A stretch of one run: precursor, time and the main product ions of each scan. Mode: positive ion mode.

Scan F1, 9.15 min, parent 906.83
702.84 = 41, 623.04 = 38, 566.89 = 36, 542.29 = 41, 492.16 = 40, 484.93 = 38, 431.91 = 83, 431.04 = 49, 431.01 = 38, 430.91 = 217, 408.92 = 44, 363.93 = 96, 362.92 = 158, 315.15 = 34, 311.29 = 36, 294.95 = 59, 294.93 = 96, 268.96 = 38, 226.95 = 999, 226.81 = 43, 216.12 = 45, 203.00 = 39, 164.80 = 39, 158.96 = 176, 140.90 = 39, 94.13 = 35, 75.08 = 36, 72.18 = 40

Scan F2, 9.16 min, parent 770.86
709.58 = 46, 629.08 = 46, 613.54 = 42, 586.56 = 42, 430.92 = 146, 366.56 = 42, 363.93 = 84, 362.92 = 204, 362.80 = 48, 334.17 = 41, 306.80 = 43, 298.91 = 55, 294.94 = 62, 275.37 = 48, 257.75 = 44, 235.15 = 46, 228.96 = 52, 226.95 = 999, 222.15 = 44, 176.96 = 42, 174.21 = 42, 162.94 = 43, 158.96 = 320, 157.36 = 41, 132.86 = 44, 95.52 = 41, 90.17 = 43, 49.21 = 53

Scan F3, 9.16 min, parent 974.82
703.83 = 77, 634.87 = 76, 519.10 = 71, 499.88 = 74, 498.90 = 141, 449.34 = 67, 432.92 = 67, 432.89 = 81, 430.97 = 73, 430.91 = 385, 406.90 = 64, 389.23 = 67, 366.92 = 73, 365.47 = 67, 362.92 = 372, 313.28 = 74, 295.10 = 64, 294.95 = 93, 244.91 = 66, 226.95 = 999, 215.96 = 66, 206.08 = 68, 193.48 = 71, 159.97 = 158, 158.96 = 271, 155.14 = 70, 112.04 = 73, 79.43 = 77

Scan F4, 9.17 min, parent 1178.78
1138.75 = 195, 1129.08 = 187, 913.28 = 187, 886.82 = 235, 799.80 = 199, 770.84 = 187, 566.88 = 545, 498.90 = 458, 430.91 = 525, 396.32 = 235, 363.92 = 267, 362.93 = 892, 362.57 = 219, 332.48 = 187, 294.94 = 362, 270.98 = 199, 226.95 = 999, 200.96 = 211, 180.71 = 211, 175.71 = 195, 174.93 = 203, 165.11 = 179, 159.97 = 187, 158.96 = 227, 143.03 = 195, 128.99 = 179, 116.04 = 211, 90.98 = 179

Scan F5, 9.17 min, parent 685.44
685.43 = 999, 672.40 = 215, 663.43 = 180, 641.54 = 172, 620.68 = 172, 614.58 = 172, 594.84 = 157, 562.83 = 286, 488.81 = 180, 446.59 = 161, 420.86 = 196, 381.18 = 157, 375.17 = 251, 359.17 = 176, 329.24 = 161, 324.84 = 161, 320.87 = 161, 309.13 = 168, 305.17 = 180, 291.22 = 157, 230.92 = 196, 226.96 = 408, 225.05 = 239, 158.96 = 329, 154.97 = 208, 80.99 = 212, 64.29 = 192, 58.57 = 192

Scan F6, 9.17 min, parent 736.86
736.62 = 138, 735.02 = 182, 713.15 = 138, 681.62 = 142, 672.42 = 162, 600.81 = 138, 570.88 = 152, 529.51 = 138, 434.89 = 199, 430.92 = 368, 387.25 = 138, 362.92 = 381, 359.28 = 179, 356.90 = 152, 329.23 = 253, 309.17 = 145, 298.91 = 223, 294.94 = 152, 255.15 = 149, 230.93 = 175, 226.95 = 999, 159.12 = 152, 158.96 = 479, 145.33 = 199, 135.00 = 186, 100.85 = 199, 88.95 = 149, 53.13 = 189

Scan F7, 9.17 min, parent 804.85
718.46 = 257, 634.84 = 235, 633.28 = 240, 566.90 = 235, 543.80 = 235, 487.06 = 257, 466.23 = 480, 465.22 = 235, 430.96 = 268, 430.90 = 366, 404.36 = 251, 396.92 = 289, 375.20 = 273, 363.94 = 240, 329.26 = 235, 329.24 = 393, 298.91 = 453, 270.97 = 311, 264.93 = 262, 243.94 = 235, 243.15 = 279, 227.99 = 366, 226.95 = 999, 213.25 = 279, 171.01 = 235, 159.97 = 300, 158.97 = 404, 72.40 = 322

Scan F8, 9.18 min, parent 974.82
932.77 = 82, 776.01 = 84, 672.72 = 82, 569.45 = 105, 566.88 = 107, 504.86 = 91, 495.12 = 93, 465.20 = 84, 438.19 = 82, 434.90 = 80, 430.92 = 375, 366.90 = 95, 362.99 = 87, 362.93 = 571, 295.95 = 89, 294.94 = 181, 228.96 = 111, 227.95 = 89, 226.95 = 999, 188.78 = 119, 186.68 = 93, 177.20 = 89, 158.96 = 198, 149.38 = 91, 94.79 = 95, 83.16 = 99, 73.89 = 134, 54.38 = 86

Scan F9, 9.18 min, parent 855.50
855.55 = 139, 855.49 = 431, 852.57 = 114, 833.23 = 121, 782.80 = 146, 488.84 = 179, 466.83 = 119, 437.21 = 114, 397.19 = 117, 314.02 = 159, 306.01 = 114, 298.93 = 121, 294.94 = 129, 287.99 = 164, 287.11 = 131, 286.99 = 999, 268.97 = 129, 243.95 = 124, 242.93 = 124, 228.95 = 117, 226.97 = 119, 226.95 = 379, 183.73 = 136, 174.93 = 112, 167.06 = 126, 164.16 = 112, 158.96 = 193, 127.39 = 114

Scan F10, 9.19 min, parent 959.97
959.85 = 182, 959.61 = 369, 877.71 = 186, 829.58 = 186, 826.44 = 204, 809.56 = 182, 727.10 = 178, 695.54 = 182, 680.76 = 182, 610.79 = 191, 573.46 = 231, 566.89 = 218, 553.31 = 191, 524.87 = 204, 481.25 = 209, 465.22 = 186, 455.33 = 231, 444.96 = 182, 406.89 = 195, 385.23 = 204, 348.95 = 191, 270.98 = 195, 245.39 = 191, 244.93 = 186, 230.92 = 178, 226.95 = 999, 216.92 = 182, 159.96 = 209

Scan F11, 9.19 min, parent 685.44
685.57 = 201, 685.44 = 999, 648.43 = 280, 617.50 = 148, 599.53 = 151, 570.92 = 148, 530.10 = 182, 516.74 = 151, 483.40 = 185, 463.92 = 155, 420.88 = 148, 416.84 = 148, 401.29 = 151, 352.92 = 170, 335.87 = 201, 334.90 = 163, 320.91 = 193, 286.98 = 151, 276.93 = 163, 226.95 = 148, 166.05 = 159, 158.96 = 447, 148.72 = 170, 146.95 = 174, 139.98 = 155, 137.55 = 144, 130.53 = 155, 113.56 = 163

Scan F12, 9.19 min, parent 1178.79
1168.94 = 140, 1139.78 = 128, 987.72 = 128, 841.79 = 152, 703.01 = 146, 690.93 = 171, 653.57 = 152, 634.88 = 210, 580.92 = 122, 566.89 = 308, 499.90 = 174, 498.90 = 326, 483.12 = 137, 474.96 = 128, 430.97 = 155, 430.91 = 448, 362.97 = 155, 362.93 = 222, 341.11 = 128, 332.69 = 119, 294.95 = 146, 288.88 = 119, 226.95 = 999, 206.94 = 125, 158.96 = 289, 90.98 = 155, 90.13 = 131, 78.33 = 128

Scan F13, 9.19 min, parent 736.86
733.62 = 426, 712.15 = 351, 700.97 = 370, 669.94 = 389, 651.49 = 361, 646.93 = 398, 642.88 = 462, 605.41 = 527, 604.44 = 426, 581.78 = 379, 525.39 = 342, 517.42 = 398, 474.90 = 407, 430.91 = 592, 416.75 = 342, 366.18 = 370, 357.15 = 389, 305.17 = 444, 294.94 = 370, 256.70 = 379, 230.93 = 805, 226.96 = 518, 217.06 = 453, 205.11 = 342, 187.66 = 481, 158.96 = 999, 148.85 = 398, 106.94 = 351

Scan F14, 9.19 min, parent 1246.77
1184.82 = 379, 1164.13 = 310, 966.59 = 304, 903.74 = 254, 813.16 = 292, 664.78 = 304, 624.53 = 273, 583.56 = 279, 567.89 = 298, 566.89 = 652, 566.03 = 316, 514.27 = 261, 459.40 = 236, 434.89 = 223, 431.92 = 223, 430.91 = 999, 429.22 = 230, 420.86 = 242, 409.37 = 242, 362.92 = 620, 294.93 = 230, 227.96 = 230, 226.95 = 993, 202.89 = 236, 182.53 = 267, 161.99 = 273, 158.96 = 267, 79.82 = 267

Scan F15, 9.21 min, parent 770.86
771.19 = 85, 770.90 = 128, 767.63 = 106, 767.27 = 89, 728.12 = 81, 707.57 = 130, 654.81 = 81, 634.53 = 112, 604.86 = 93, 485.82 = 93, 481.16 = 77, 434.88 = 106, 417.38 = 97, 413.27 = 85, 371.14 = 79, 365.91 = 81, 294.94 = 145, 228.95 = 93, 226.95 = 999, 216.92 = 110, 189.84 = 93, 189.16 = 91, 189.01 = 87, 188.11 = 87, 180.95 = 81, 159.97 = 95, 158.97 = 240, 48.79 = 93

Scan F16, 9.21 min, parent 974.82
838.83 = 94, 771.90 = 102, 770.97 = 94, 692.79 = 102, 634.87 = 92, 561.88 = 102, 548.41 = 111, 527.45 = 90, 522.97 = 87, 521.14 = 87, 499.30 = 90, 431.93 = 133, 430.91 = 237, 413.31 = 94, 370.90 = 114, 366.92 = 85, 362.97 = 104, 362.92 = 334, 331.15 = 87, 298.93 = 109, 269.09 = 123, 242.92 = 104, 228.95 = 90, 226.95 = 999, 226.05 = 97, 186.34 = 87, 158.96 = 121, 105.58 = 97

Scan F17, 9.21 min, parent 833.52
833.51 = 193, 693.44 = 126, 577.26 = 145, 574.50 = 193, 553.57 = 129, 553.53 = 180, 503.42 = 148, 475.43 = 124, 464.78 = 132, 435.87 = 126, 390.86 = 150, 366.91 = 140, 357.89 = 132, 331.18 = 132, 301.03 = 236, 299.25 = 132, 285.03 = 207, 283.02 = 999, 266.71 = 121, 265.01 = 121, 257.49 = 126, 226.98 = 156, 226.95 = 368, 203.04 = 137, 150.10 = 150, 144.92 = 175, 109.10 = 188, 49.02 = 134

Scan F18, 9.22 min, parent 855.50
855.51 = 584, 852.25 = 154, 488.82 = 131, 471.82 = 148, 447.87 = 142, 437.20 = 148, 362.93 = 131, 330.86 = 151, 307.15 = 154, 305.05 = 131, 298.92 = 148, 288.00 = 131, 286.99 = 999, 268.98 = 238, 265.00 = 134, 252.86 = 134, 247.13 = 151, 242.92 = 534, 228.00 = 134, 226.95 = 238, 204.55 = 134, 186.13 = 134, 163.21 = 151, 159.16 = 136, 158.96 = 221, 152.40 = 139, 106.96 = 148, 49.88 = 128

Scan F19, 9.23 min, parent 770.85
768.84 = 215, 767.66 = 134, 734.33 = 180, 722.81 = 147, 674.45 = 147, 628.68 = 157, 559.37 = 173, 522.34 = 131, 460.79 = 134, 430.90 = 222, 381.23 = 137, 364.87 = 170, 362.92 = 242, 338.93 = 134, 317.11 = 131, 307.17 = 170, 305.17 = 176, 301.14 = 137, 263.86 = 153, 233.08 = 153, 228.97 = 166, 227.96 = 150, 226.95 = 999, 158.96 = 493, 133.08 = 150, 121.47 = 144, 108.94 = 131, 108.06 = 163

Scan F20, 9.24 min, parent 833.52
833.54 = 130, 707.28 = 87, 702.84 = 91, 594.82 = 83, 592.49 = 83, 577.73 = 87, 575.44 = 97, 573.51 = 101, 551.50 = 170, 477.20 = 89, 444.86 = 95, 362.93 = 190, 357.17 = 83, 334.85 = 85, 294.93 = 126, 284.02 = 170, 283.09 = 83, 283.02 = 999, 265.01 = 89, 261.20 = 89, 248.94 = 103, 226.95 = 213, 187.55 = 109, 158.97 = 89, 149.25 = 118, 143.64 = 118, 110.10 = 126, 105.45 = 91

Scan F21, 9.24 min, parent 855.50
855.56 = 204, 855.50 = 278, 695.09 = 122, 694.00 = 122, 578.53 = 136, 468.81 = 128, 438.13 = 131, 423.19 = 147, 376.94 = 150, 362.94 = 125, 350.89 = 128, 309.85 = 171, 306.89 = 212, 300.16 = 122, 288.99 = 131, 287.98 = 163, 286.99 = 999, 283.02 = 125, 282.46 = 152, 268.97 = 133, 242.95 = 147, 242.92 = 120, 233.12 = 120, 226.95 = 196, 158.97 = 188, 124.94 = 155, 120.99 = 128, 106.97 = 142

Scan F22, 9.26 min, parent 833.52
833.50 = 167, 830.70 = 147, 728.79 = 164, 643.30 = 160, 598.79 = 188, 577.79 = 140, 573.47 = 147, 551.50 = 351, 495.10 = 157, 486.86 = 136, 429.25 = 143, 383.19 = 167, 376.84 = 133, 365.72 = 153, 362.93 = 266, 301.03 = 153, 288.93 = 167, 284.03 = 290, 283.02 = 999, 226.96 = 290, 221.93 = 150, 203.06 = 232, 186.45 = 188, 123.12 = 167, 111.11 = 147, 95.08 = 177, 83.92 = 191, 82.97 = 157

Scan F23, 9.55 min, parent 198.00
194.99 = 219, 180.06 = 277, 176.79 = 231, 175.97 = 243, 175.00 = 277, 174.98 = 999, 173.53 = 277, 168.92 = 450, 158.97 = 312, 156.98 = 243, 156.96 = 462, 150.92 = 300, 142.27 = 306, 140.96 = 681, 138.96 = 254, 138.96 = 352, 134.94 = 237, 124.98 = 219, 122.95 = 416, 120.95 = 231, 113.96 = 266, 106.99 = 266, 100.06 = 219, 72.86 = 271, 66.18 = 219, 53.00 = 323, 50.85 = 260, 45.89 = 300

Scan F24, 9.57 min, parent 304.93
290.90 = 229, 271.95 = 262, 269.86 = 301, 267.89 = 324, 265.91 = 212, 263.90 = 603, 261.90 = 195, 261.39 = 329, 253.39 = 184, 247.94 = 218, 245.89 = 999, 237.88 = 524, 236.91 = 206, 228.88 = 184, 227.88 = 424, 225.89 = 190, 224.90 = 296, 213.89 = 246, 210.04 = 290, 203.43 = 262, 202.87 = 218, 197.03 = 212, 184.88 = 190, 178.89 = 257, 161.88 = 301, 150.68 = 268, 149.91 = 290, 47.23 = 184

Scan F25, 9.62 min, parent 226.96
217.44 = 402, 187.46 = 319, 185.96 = 333, 185.94 = 381, 184.96 = 333, 183.47 = 305, 178.96 = 354, 174.98 = 347, 168.93 = 624, 167.96 = 375, 166.96 = 493, 164.92 = 305, 158.98 = 305, 157.00 = 305, 156.97 = 340, 143.43 = 395, 138.97 = 312, 135.95 = 319, 131.95 = 430, 128.45 = 291, 120.95 = 999, 118.95 = 319, 114.74 = 326, 105.94 = 381, 104.96 = 291, 97.97 = 354, 47.51 = 361, 46.21 = 333

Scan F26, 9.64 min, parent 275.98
252.95 = 434, 234.95 = 876, 218.93 = 688, 217.90 = 362, 216.94 = 709, 213.92 = 391, 210.92 = 333, 207.89 = 326, 203.93 = 384, 202.39 = 376, 201.92 = 608, 198.93 = 999, 198.43 = 376, 196.93 = 369, 183.92 = 890, 177.91 = 340, 168.93 = 818, 167.92 = 594, 166.94 = 369, 165.90 = 803, 163.41 = 355, 161.29 = 333, 150.92 = 470, 144.93 = 333, 135.76 = 319, 105.61 = 311, 96.42 = 355, 62.29 = 470

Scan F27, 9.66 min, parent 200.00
194.99 = 183, 194.92 = 203, 192.99 = 183, 176.98 = 316, 174.98 = 999, 170.97 = 180, 168.97 = 172, 168.92 = 215, 160.91 = 219, 158.97 = 835, 156.98 = 414, 150.96 = 219, 142.96 = 226, 140.95 = 195, 138.95 = 355, 134.94 = 183, 131.97 = 187, 122.95 = 476, 120.95 = 168, 114.41 = 180, 112.74 = 250, 97.98 = 222, 97.92 = 215, 96.96 = 211, 87.09 = 180, 57.99 = 226, 55.32 = 222, 46.23 = 180

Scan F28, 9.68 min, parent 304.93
281.93 = 206, 275.90 = 206, 265.91 = 211, 264.90 = 233, 263.90 = 999, 258.85 = 211, 257.91 = 254, 255.89 = 233, 245.90 = 243, 239.90 = 238, 237.87 = 248, 230.90 = 312, 227.88 = 402, 227.81 = 275, 227.77 = 275, 225.88 = 460, 217.44 = 243, 209.87 = 238, 185.93 = 196, 180.94 = 211, 159.85 = 301, 149.90 = 222, 134.06 = 259, 123.12 = 201, 116.96 = 201, 111.02 = 233, 83.04 = 243, 69.85 = 227

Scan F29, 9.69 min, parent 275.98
236.96 = 202, 234.95 = 643, 218.94 = 218, 216.94 = 744, 210.92 = 186, 209.92 = 190, 203.89 = 198, 198.93 = 999, 191.40 = 279, 186.94 = 190, 186.39 = 218, 183.91 = 198, 182.92 = 202, 180.92 = 291, 177.91 = 214, 170.96 = 182, 169.72 = 198, 168.93 = 287, 165.89 = 198, 163.90 = 206, 162.82 = 190, 160.90 = 291, 147.91 = 230, 141.52 = 287, 110.28 = 186, 89.92 = 210, 73.43 = 190, 72.70 = 247

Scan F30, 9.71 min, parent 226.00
211.07 = 370, 210.95 = 322, 207.43 = 338, 203.94 = 322, 184.97 = 700, 177.00 = 385, 174.99 = 370, 174.88 = 378, 169.91 = 330, 167.92 = 409, 161.00 = 362, 156.97 = 606, 153.72 = 401, 149.90 = 346, 148.96 = 354, 142.44 = 456, 140.55 = 354, 138.97 = 999, 120.95 = 354, 118.95 = 425, 117.93 = 330, 116.97 = 338, 98.96 = 338, 74.65 = 370, 68.09 = 354, 59.18 = 370, 57.98 = 346, 55.61 = 456

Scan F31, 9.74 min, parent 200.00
194.99 = 383, 191.94 = 376, 176.98 = 503, 176.00 = 360, 175.97 = 346, 174.97 = 984, 173.94 = 458, 163.96 = 428, 158.97 = 999, 157.97 = 421, 156.97 = 699, 150.97 = 330, 142.46 = 443, 141.96 = 421, 140.96 = 631, 139.97 = 654, 139.94 = 315, 138.96 = 451, 136.95 = 376, 134.93 = 421, 128.95 = 315, 122.95 = 338, 120.95 = 699, 117.14 = 406, 106.99 = 376, 101.96 = 368, 95.96 = 300, 93.76 = 308

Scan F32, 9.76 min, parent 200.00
192.98 = 286, 191.95 = 254, 177.98 = 232, 175.87 = 227, 174.98 = 464, 166.90 = 243, 158.97 = 259, 157.99 = 254, 157.97 = 232, 156.97 = 999, 156.47 = 238, 141.06 = 227, 139.95 = 448, 138.96 = 918, 133.46 = 281, 129.69 = 297, 128.96 = 232, 128.91 = 227, 124.95 = 302, 122.95 = 340, 121.95 = 265, 120.95 = 659, 113.97 = 254, 107.01 = 248, 106.99 = 270, 96.90 = 248, 76.05 = 248, 45.95 = 297

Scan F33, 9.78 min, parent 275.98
275.91 = 195, 234.95 = 999, 217.93 = 162, 216.94 = 613, 213.92 = 349, 209.95 = 191, 207.94 = 235, 205.96 = 173, 198.93 = 838, 195.91 = 176, 194.91 = 165, 183.94 = 220, 183.91 = 430, 181.94 = 191, 180.92 = 287, 178.92 = 165, 169.93 = 165, 168.93 = 330, 167.92 = 224, 165.90 = 386, 163.91 = 224, 156.88 = 158, 152.95 = 180, 152.90 = 173, 139.45 = 191, 130.90 = 184, 116.94 = 169, 68.92 = 158

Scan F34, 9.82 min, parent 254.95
241.94 = 287, 240.43 = 225, 236.94 = 203, 234.95 = 999, 229.93 = 265, 216.94 = 548, 213.92 = 221, 208.93 = 234, 202.08 = 234, 198.93 = 508, 197.91 = 199, 190.70 = 203, 190.08 = 190, 185.92 = 195, 185.90 = 190, 183.91 = 195, 182.90 = 230, 180.92 = 243, 178.92 = 283, 173.93 = 256, 165.92 = 208, 164.92 = 225, 146.95 = 252, 139.37 = 195, 130.93 = 203, 123.29 = 199, 96.94 = 195, 50.19 = 195

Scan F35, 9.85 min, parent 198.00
194.99 = 250, 175.98 = 231, 175.96 = 222, 174.97 = 999, 170.97 = 231, 168.93 = 287, 166.96 = 240, 161.96 = 231, 158.97 = 467, 157.97 = 208, 156.96 = 897, 154.25 = 240, 150.96 = 208, 140.95 = 356, 139.95 = 213, 138.96 = 430, 134.94 = 250, 130.95 = 282, 124.52 = 217, 120.96 = 338, 119.09 = 213, 117.13 = 222, 84.72 = 222, 83.51 = 204, 80.99 = 217, 70.49 = 213, 61.94 = 250, 55.11 = 208

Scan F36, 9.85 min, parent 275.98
261.93 = 196, 241.93 = 218, 236.95 = 203, 235.95 = 178, 234.95 = 999, 234.92 = 182, 217.94 = 467, 216.94 = 368, 213.92 = 171, 208.93 = 178, 207.90 = 200, 204.95 = 196, 201.93 = 175, 198.93 = 575, 186.94 = 268, 185.93 = 275, 180.91 = 175, 177.92 = 171, 169.92 = 168, 168.92 = 414, 167.94 = 171, 167.92 = 178, 166.90 = 225, 165.90 = 453, 152.95 = 182, 145.02 = 171, 132.90 = 178, 50.97 = 175

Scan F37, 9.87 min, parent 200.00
194.91 = 257, 176.97 = 247, 174.97 = 815, 173.97 = 276, 173.93 = 218, 160.96 = 252, 158.97 = 999, 157.98 = 247, 156.96 = 373, 156.00 = 223, 142.96 = 446, 140.96 = 558, 139.96 = 242, 138.96 = 213, 135.62 = 291, 131.97 = 344, 128.95 = 529, 122.95 = 466, 120.95 = 417, 120.49 = 213, 117.94 = 213, 116.93 = 233, 115.98 = 315, 112.30 = 247, 106.99 = 209, 78.04 = 213, 77.73 = 247, 68.49 = 296

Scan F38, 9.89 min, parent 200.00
196.91 = 223, 193.45 = 254, 180.95 = 264, 176.98 = 639, 175.93 = 264, 175.56 = 259, 174.98 = 634, 171.03 = 223, 163.97 = 279, 158.96 = 274, 158.94 = 228, 156.97 = 624, 156.87 = 325, 154.96 = 249, 152.46 = 345, 149.61 = 223, 147.47 = 279, 142.50 = 264, 140.96 = 370, 138.96 = 999, 131.98 = 223, 128.41 = 223, 125.02 = 243, 122.95 = 436, 120.95 = 482, 102.48 = 223, 102.08 = 213, 101.95 = 309

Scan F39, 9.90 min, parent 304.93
297.91 = 175, 274.55 = 234, 264.88 = 252, 263.93 = 211, 263.90 = 999, 258.39 = 270, 257.89 = 243, 256.88 = 194, 247.89 = 239, 246.95 = 194, 246.28 = 180, 245.89 = 508, 243.89 = 225, 235.94 = 175, 227.88 = 760, 209.87 = 522, 205.94 = 220, 192.91 = 180, 190.41 = 171, 178.93 = 207, 177.41 = 274, 167.91 = 243, 155.00 = 180, 135.04 = 288, 123.96 = 234, 110.38 = 175, 101.93 = 180, 49.62 = 225

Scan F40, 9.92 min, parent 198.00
176.98 = 324, 175.00 = 400, 174.97 = 502, 168.97 = 259, 163.96 = 275, 158.97 = 578, 158.91 = 254, 157.98 = 335, 157.46 = 254, 156.97 = 697, 152.95 = 443, 151.95 = 351, 151.91 = 259, 150.91 = 292, 138.96 = 999, 135.94 = 259, 131.98 = 254, 126.96 = 248, 123.41 = 275, 122.98 = 259, 122.95 = 454, 120.95 = 459, 120.90 = 297, 116.98 = 270, 116.93 = 362, 77.42 = 292, 76.29 = 248, 75.75 = 302

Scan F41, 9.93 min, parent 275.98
261.94 = 215, 257.37 = 215, 252.96 = 491, 238.91 = 231, 236.94 = 198, 234.95 = 999, 221.92 = 239, 218.94 = 252, 216.94 = 363, 215.90 = 227, 214.42 = 215, 213.92 = 462, 209.40 = 215, 208.93 = 454, 198.93 = 471, 186.94 = 194, 186.91 = 194, 183.91 = 438, 181.91 = 202, 180.28 = 264, 179.92 = 206, 166.93 = 198, 165.90 = 219, 165.42 = 219, 134.94 = 326, 96.93 = 405, 87.70 = 190, 60.40 = 190

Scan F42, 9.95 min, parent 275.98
258.90 = 123, 237.94 = 246, 236.97 = 146, 234.95 = 999, 234.89 = 159, 232.96 = 225, 224.89 = 125, 218.93 = 131, 217.94 = 128, 216.94 = 405, 204.94 = 128, 203.94 = 131, 201.92 = 295, 198.93 = 528, 183.91 = 179, 181.92 = 146, 180.92 = 133, 178.93 = 128, 168.92 = 230, 165.90 = 179, 160.92 = 123, 152.97 = 138, 150.91 = 136, 138.97 = 120, 136.90 = 159, 132.90 = 128, 116.93 = 125, 74.36 = 131

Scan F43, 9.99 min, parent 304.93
301.39 = 179, 281.92 = 155, 265.90 = 253, 263.90 = 999, 261.91 = 149, 255.89 = 196, 254.91 = 179, 247.89 = 138, 245.90 = 230, 245.42 = 196, 243.90 = 159, 237.88 = 263, 229.88 = 138, 229.02 = 152, 227.88 = 530, 222.99 = 142, 222.88 = 189, 220.07 = 169, 209.89 = 280, 208.41 = 165, 204.91 = 192, 199.05 = 165, 168.92 = 135, 142.28 = 142, 129.49 = 169, 85.75 = 145, 70.92 = 175, 62.02 = 138

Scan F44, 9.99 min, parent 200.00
178.97 = 353, 176.98 = 602, 176.45 = 323, 175.98 = 353, 174.97 = 999, 166.04 = 316, 163.96 = 309, 158.97 = 330, 157.97 = 309, 156.97 = 896, 155.47 = 441, 152.95 = 375, 140.96 = 521, 139.95 = 287, 138.98 = 330, 138.96 = 845, 122.95 = 948, 120.95 = 808, 119.94 = 272, 116.98 = 279, 116.94 = 382, 115.98 = 330, 113.97 = 279, 101.21 = 272, 97.97 = 279, 60.91 = 323, 55.63 = 287, 52.50 = 309

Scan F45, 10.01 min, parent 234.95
234.95 = 999, 231.93 = 283, 219.44 = 397, 211.91 = 354, 209.92 = 312, 200.93 = 623, 198.93 = 503, 191.95 = 425, 186.93 = 567, 183.40 = 298, 180.92 = 524, 174.99 = 283, 170.09 = 432, 169.92 = 248, 167.04 = 319, 165.08 = 376, 162.92 = 255, 160.91 = 376, 159.36 = 276, 156.97 = 290, 152.96 = 262, 150.91 = 290, 138.96 = 283, 133.91 = 255, 132.91 = 617, 104.48 = 276, 103.05 = 340, 55.33 = 354

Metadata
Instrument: maXis
Run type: blank
Project: ICBG Stuffs Upload
Accession: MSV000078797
